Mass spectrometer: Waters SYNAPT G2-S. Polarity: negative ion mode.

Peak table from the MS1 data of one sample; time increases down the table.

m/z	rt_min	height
676.030	3.08	6.8e2
404.082	3.08	6.3e2
744.019	3.08	4.6e2
172.991	3.10	6.2e2
150.916	3.10	5.5e2
432.175	3.10	4.8e2
656.884	3.10	4.8e2
592.872	3.12	4.1e2
322.904	3.15	3.9e2
340.867	3.15	2.9e2
722.832	3.16	3.6e2
314.907	3.16	3.5e2
243.880	3.18	9.5e2
550.838	3.18	3.3e2
388.912	3.18	3.0e2
303.847	3.18	2.9e2
339.868	3.20	8.9e2
589.257	3.20	4.3e2
602.861	3.20	3.0e2
430.839	3.22	4.9e2
440.886	3.22	3.6e2
580.840	3.22	3.0e2
372.224	3.22	2.9e2
650.866	3.23	3.5e2
686.814	3.23	3.2e2
660.861	3.25	3.4e2
240.871	3.25	3.0e2
566.812	3.25	2.9e2
272.021	3.27	5.3e2
366.929	3.27	5.1e2
272.882	3.27	5.0e2
790.816	3.27	3.5e2
428.901	3.28	4.0e2
290.949	3.28	4.0e2
407.995	3.28	3.0e2
330.915	3.30	4.2e2
284.932	3.30	4.0e2
306.918	3.30	3.9e2
498.824	3.30	3.2e2
263.068	3.33	4.6e2
